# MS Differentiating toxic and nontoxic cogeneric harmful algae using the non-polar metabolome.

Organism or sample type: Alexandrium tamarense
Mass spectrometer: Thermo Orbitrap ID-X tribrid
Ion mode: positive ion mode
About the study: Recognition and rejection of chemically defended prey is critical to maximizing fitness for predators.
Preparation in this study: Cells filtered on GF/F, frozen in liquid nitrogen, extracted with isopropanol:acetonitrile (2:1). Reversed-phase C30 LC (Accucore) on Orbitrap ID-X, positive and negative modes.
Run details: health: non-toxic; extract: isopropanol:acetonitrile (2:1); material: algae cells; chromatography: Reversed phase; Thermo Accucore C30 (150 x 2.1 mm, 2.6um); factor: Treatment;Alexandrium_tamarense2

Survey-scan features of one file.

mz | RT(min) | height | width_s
372.274 | 0.91 | 2.5e6 | 12
400.269 | 0.91 | 2.5e6 | 10
490.301 | 0.91 | 1.6e6 | 12
384.274 | 0.91 | 1.5e6 | 10
518.332 | 0.91 | 1.4e6 | 16
332.243 | 0.91 | 1.1e6 | 8
346.259 | 0.91 | 9.7e5 | 10
514.301 | 0.91 | 9.2e5 | 12
323.185 | 0.91 | 8.3e5 | 9
265.180 | 0.91 | 7.5e5 | 8
426.285 | 0.91 | 6.6e5 | 17
432.259 | 0.92 | 3.0e6 | 9
418.280 | 0.92 | 2.0e6 | 9
285.170 | 0.92 | 1.6e6 | 4
532.312 | 0.92 | 1.3e6 | 11
209.154 | 0.92 | 9.8e5 | 4
227.164 | 0.92 | 9.1e5 | 4
272.222 | 0.92 | 7.8e5 | 4
369.227 | 0.92 | 7.5e5 | 7
357.227 | 0.92 | 7.2e5 | 5
574.322 | 0.92 | 6.2e5 | 13
432.296 | 0.93 | 3.1e6 | 7
484.291 | 0.93 | 8.0e5 | 12
460.291 | 0.94 | 3.5e6 | 9
316.248 | 0.94 | 3.3e6 | 4
271.190 | 0.94 | 1.8e6 | 4
288.217 | 0.94 | 7.4e5 | 7
373.278 | 0.94 | 6.2e5 | 11
398.254 | 0.95 | 1.0e6 | 10
360.274 | 0.95 | 9.5e5 | 8
253.180 | 0.95 | 8.7e5 | 9
302.233 | 0.95 | 8.0e5 | 4
257.175 | 0.95 | 6.3e5 | 3
221.154 | 0.95 | 5.6e5 | 8
576.338 | 0.95 | 3.5e6 | 4
548.307 | 0.95 | 2.8e6 | 4
358.259 | 0.95 | 2.2e6 | 13
472.290 | 0.95 | 1.6e6 | 12
486.306 | 0.95 | 1.6e6 | 12
390.285 | 0.95 | 1.3e6 | 8
504.317 | 0.95 | 1.2e6 | 14
408.259 | 0.95 | 8.2e5 | 4
490.337 | 0.95 | 7.0e5 | 23
498.306 | 0.95 | 6.7e5 | 13
309.206 | 0.95 | 6.7e5 | 15
440.301 | 0.95 | 5.5e5 | 18
430.280 | 0.96 | 3.7e6 | 11
328.248 | 0.96 | 3.4e6 | 6
416.301 | 0.96 | 2.4e6 | 14
283.190 | 0.96 | 1.7e6 | 7
458.311 | 0.96 | 1.7e6 | 19
414.285 | 0.96 | 1.6e6 | 20
456.296 | 0.96 | 1.1e6 | 16
412.269 | 0.96 | 9.2e5 | 10
376.269 | 0.96 | 8.7e5 | 5
558.327 | 0.96 | 8.3e5 | 13
553.262 | 0.96 | 8.0e5 | 3
327.217 | 0.96 | 7.6e5 | 12
588.338 | 0.96 | 6.7e5 | 12
401.273 | 0.96 | 6.1e5 | 9
459.278 | 0.96 | 5.8e5 | 12
454.316 | 0.96 | 5.8e5 | 19
448.290 | 0.97 | 1.2e6 | 11
530.332 | 0.97 | 1.1e6 | 15
544.348 | 0.97 | 9.5e5 | 20
602.354 | 0.97 | 6.1e5 | 13
614.390 | 0.97 | 6.0e5 | 9
367.212 | 0.97 | 5.5e5 | 13
263.164 | 0.97 | 5.5e5 | 12
573.411 | 0.98 | 3.4e6 | 3
588.374 | 0.98 | 3.4e6 | 4
685.444 | 0.98 | 2.4e6 | 3
550.335 | 0.98 | 2.4e6 | 4
286.238 | 0.98 | 2.1e6 | 4
223.169 | 0.98 | 1.8e6 | 4
241.180 | 0.98 | 1.6e6 | 4
667.434 | 0.98 | 9.9e5 | 3
510.343 | 0.98 | 9.4e5 | 4
520.312 | 0.98 | 8.4e5 | 12
295.190 | 0.98 | 8.1e5 | 12
339.217 | 0.98 | 7.8e5 | 9
542.332 | 0.98 | 7.3e5 | 18
329.196 | 0.98 | 7.2e5 | 5
618.385 | 0.98 | 6.1e5 | 8
631.457 | 0.98 | 6.0e5 | 7
502.337 | 0.99 | 1.4e6 | 18
500.322 | 0.99 | 1.3e6 | 16
442.316 | 1.00 | 1.1e6 | 23
532.348 | 1.00 | 7.0e5 | 26
560.379 | 1.00 | 6.2e5 | 24
442.280 | 1.01 | 1.5e6 | 13
470.311 | 1.01 | 1.3e6 | 14
514.337 | 1.01 | 1.0e6 | 17
558.364 | 1.01 | 9.9e5 | 21
574.359 | 1.01 | 8.7e5 | 18
460.327 | 1.01 | 8.6e5 | 29
484.327 | 1.01 | 8.4e5 | 16
572.343 | 1.01 | 8.1e5 | 15
476.322 | 1.01 | 6.6e5 | 18
498.343 | 1.01 | 6.6e5 | 22
343.188 | 1.01 | 6.5e5 | 3
590.354 | 1.01 | 6.1e5 | 17
616.406 | 1.01 | 5.7e5 | 4
506.332 | 1.01 | 5.6e5 | 13
604.369 | 1.01 | 5.6e5 | 20
386.290 | 1.02 | 3.4e6 | 6
342.264 | 1.02 | 3.3e6 | 5
444.296 | 1.02 | 3.0e6 | 14
402.285 | 1.02 | 1.9e6 | 18
297.206 | 1.02 | 1.8e6 | 7
428.301 | 1.02 | 1.8e6 | 20
199.181 | 1.02 | 1.5e6 | 3
341.232 | 1.02 | 1.1e6 | 6
420.296 | 1.02 | 8.1e5 | 4
616.369 | 1.02 | 6.4e5 | 12
279.196 | 1.02 | 5.7e5 | 9
412.306 | 1.03 | 9.7e5 | 24
578.369 | 1.03 | 6.9e5 | 9
965.713 | 1.03 | 6.1e5 | 4
486.343 | 1.05 | 1.2e6 | 30
556.348 | 1.05 | 6.4e5 | 20
594.364 | 1.05 | 6.0e5 | 7
649.467 | 1.06 | 1.5e6 | 4
255.195 | 1.06 | 1.3e6 | 4
237.185 | 1.06 | 1.1e6 | 6
546.364 | 1.06 | 9.1e5 | 12
671.449 | 1.06 | 7.3e5 | 4
300.253 | 1.07 | 1.9e6 | 5
423.235 | 1.07 | 9.7e5 | 4
402.321 | 1.07 | 9.0e5 | 18
611.347 | 1.07 | 5.8e5 | 3
376.259 | 1.07 | 3.4e6 | 4
351.217 | 1.07 | 2.1e6 | 4
383.243 | 1.07 | 2.1e6 | 4
401.253 | 1.07 | 8.4e5 | 4
608.329 | 1.07 | 7.6e5 | 4
488.358 | 1.08 | 1.7e6 | 5
502.374 | 1.08 | 1.0e6 | 4
340.212 | 1.08 | 9.7e5 | 3
277.143 | 1.08 | 8.8e5 | 3
472.327 | 1.09 | 2.4e6 | 8
225.196 | 1.09 | 5.9e5 | 3
330.264 | 1.10 | 2.1e6 | 5
356.280 | 1.10 | 1.8e6 | 12
780.526 | 1.10 | 1.2e6 | 4
646.437 | 1.10 | 9.9e5 | 3
269.295 | 1.10 | 9.0e5 | 3
542.369 | 1.10 | 7.0e5 | 31
285.206 | 1.10 | 6.5e5 | 5
343.295 | 1.10 | 6.0e5 | 3
821.458 | 1.10 | 5.8e5 | 4
602.390 | 1.10 | 5.5e5 | 29
558.385 | 1.11 | 2.3e6 | 3
488.322 | 1.11 | 2.2e6 | 16
430.316 | 1.11 | 2.0e6 | 18
602.411 | 1.11 | 1.8e6 | 3
444.332 | 1.11 | 1.3e6 | 13
816.502 | 1.11 | 9.4e5 | 4
530.369 | 1.11 | 9.0e5 | 17
311.222 | 1.11 | 7.5e5 | 15
785.481 | 1.11 | 7.5e5 | 4
388.306 | 1.11 | 6.7e5 | 24
572.379 | 1.11 | 5.9e5 | 28
249.185 | 1.11 | 5.7e5 | 3
470.332 | 1.12 | 3.2e6 | 3
514.359 | 1.12 | 2.7e6 | 3
454.337 | 1.12 | 6.8e5 | 3
426.306 | 1.13 | 2.6e6 | 3
382.280 | 1.13 | 1.3e6 | 3
410.311 | 1.13 | 7.6e5 | 3
437.193 | 1.14 | 8.8e5 | 4
516.332 | 1.14 | 7.3e5 | 4
323.222 | 1.14 | 6.7e5 | 6
1069.716 | 1.14 | 5.9e5 | 4
502.316 | 1.15 | 2.6e6 | 3
456.332 | 1.15 | 8.8e5 | 31
503.312 | 1.15 | 6.0e5 | 4
313.237 | 1.16 | 1.9e6 | 4
470.348 | 1.16 | 1.1e6 | 17
400.342 | 1.16 | 1.1e6 | 6
344.280 | 1.17 | 1.6e6 | 10
316.248 | 1.17 | 7.1e5 | 4
503.227 | 1.17 | 6.6e5 | 4
387.193 | 1.18 | 1.4e6 | 4
251.201 | 1.18 | 8.3e5 | 4
314.269 | 1.19 | 2.5e6 | 4
432.251 | 1.19 | 1.6e6 | 4
269.211 | 1.19 | 1.4e6 | 4
384.311 | 1.19 | 1.3e6 | 6
339.253 | 1.20 | 5.8e5 | 7
374.290 | 1.21 | 9.4e5 | 18
718.401 | 1.22 | 6.2e5 | 3
337.237 | 1.23 | 1.6e6 | 8
398.290 | 1.23 | 1.2e6 | 4
695.325 | 1.23 | 1.0e6 | 3
295.190 | 1.23 | 9.3e5 | 4
958.552 | 1.23 | 8.0e5 | 8
307.227 | 1.23 | 7.1e5 | 5
526.374 | 1.23 | 6.4e5 | 7
370.295 | 1.24 | 3.0e6 | 6
